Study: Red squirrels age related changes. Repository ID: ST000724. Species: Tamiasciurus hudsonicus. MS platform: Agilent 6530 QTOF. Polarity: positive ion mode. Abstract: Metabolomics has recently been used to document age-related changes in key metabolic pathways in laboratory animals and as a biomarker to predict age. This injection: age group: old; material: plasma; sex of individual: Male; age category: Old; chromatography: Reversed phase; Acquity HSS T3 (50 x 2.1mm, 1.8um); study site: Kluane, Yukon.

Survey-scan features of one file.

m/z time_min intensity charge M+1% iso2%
135.014 4.41 2.7e3 - - -
261.144 4.43 4.1e3 - - -
135.101 4.46 3.5e3 - - -
157.084 4.47 1.4e4 1 10 -
210.044 4.48 4.3e3 - - -
146.063 4.49 3.5e3 - - -
175.034 4.49 3.1e3 - - -
226.017 4.50 3.2e3 1 21 -
210.045 4.51 3.8e3 - - -
225.104 4.52 7.1e3 1 21 -
395.146 4.53 7.6e3 1 20 -
417.128 4.53 2.7e3 - - -
223.064 4.56 7.4e3 - - -
298.097 4.57 1.8e4 1 17 8
245.046 4.57 1.5e4 1 11 8
198.048 4.59 2.7e3 - - -
248.118 4.69 7.5e3 - - -
151.072 4.69 3.4e3 - - -
177.046 4.74 2.8e3 - - -
166.054 4.77 2.9e3 - - -
166.049 4.78 3.4e3 - - -
155.070 4.79 3.5e3 1 18 -
245.092 4.83 1.3e4 1 16 -
175.034 4.87 2.8e3 - - -
152.070 4.89 3.6e3 - - -
210.044 4.90 5.1e3 - - -
226.016 4.91 2.9e3 - - -
259.039 4.91 2.9e3 - - -
224.029 4.92 3.3e3 - - -
155.013 4.93 5.7e3 - - -
162.055 4.93 4.5e3 - - -
381.106 4.94 6.8e3 1 21 -
218.017 4.94 2.8e3 - - -
261.041 4.95 1.8e4 - - -
239.149 4.95 1.3e4 1 12 -
239.061 4.96 3.8e3 - - -
130.159 4.97 5.7e3 1 10 -
213.075 4.98 4.6e3 - - -
458.196 4.99 2.6e3 - - -
366.126 5.00 4.4e3 1 22 -
183.099 5.01 5.1e3 - - -
190.050 5.05 3.8e3 - - -
116.029 5.05 2.9e3 - - -
229.066 5.06 2.7e3 - - -
277.133 5.14 6.3e3 1 17 -
275.139 5.14 5.7e3 - - -
295.129 5.18 7.6e3 1 20 -
84.960 5.27 1.1e4 - - -
259.089 5.27 6.3e3 1 16 -
201.103 5.27 4.7e3 - - -
126.976 5.34 3.8e3 - - -
261.124 5.35 1.9e4 1 23 -
93.055 5.46 1.2e4 1 7 -
206.058 5.47 9.2e3 - - -
274.082 5.47 4.5e3 - - -
273.077 5.47 4.0e3 - - -
138.063 5.49 1.7e4 - - -
120.054 5.49 1.5e4 - - -
167.022 5.61 2.8e3 - - -
155.074 5.67 3.4e3 - - -
142.971 5.69 3.0e3 - - -
116.520 5.76 3.5e3 - - -
137.035 5.77 2.9e3 - - -
167.017 5.78 2.7e3 - - -
274.071 5.84 3.3e3 1 18 -
252.089 5.85 5.4e3 - - -
143.071 5.87 3.9e3 - - -
183.065 5.88 1.3e4 - - -
125.060 5.89 2.9e3 - - -
167.014 5.99 2.7e3 - - -
217.108 6.06 2.8e3 - - -
257.101 6.07 7.8e3 1 15 -
118.087 6.09 4.0e3 - - -
283.177 6.12 1.8e4 1 16 3
161.066 6.12 4.6e3 2 21 -
300.203 6.13 8.1e3 1 16 -
227.090 6.22 4.3e3 1 15 -
211.095 6.22 3.0e3 - - -
116.030 6.25 3.4e3 - - -
260.187 6.39 5.5e3 1 15 -
137.061 6.44 3.2e3 - - -
203.139 6.44 6.7e3 - - -
130.066 6.46 6.1e3 - - -
160.134 6.49 1.4e4 1 11 -
213.076 6.49 4.4e3 - - -
327.124 6.49 2.7e3 - - -
385.127 6.50 6.1e3 1 24 -
114.128 6.50 4.9e3 - - -
380.171 6.50 3.9e3 - - -
317.140 6.50 3.2e3 - - -
345.135 6.50 3.0e3 1 30 -
171.100 6.52 4.5e3 1 14 -
209.081 6.54 4.7e3 - - -
174.055 6.60 5.1e3 1 17 -
158.045 6.61 7.0e3 1 13 -
94.066 6.61 3.0e3 - - -
202.144 6.66 4.6e3 - - -
107.047 6.67 3.5e3 - - -
189.054 6.67 3.1e3 - - -
283.134 6.74 2.9e3 1 25 -
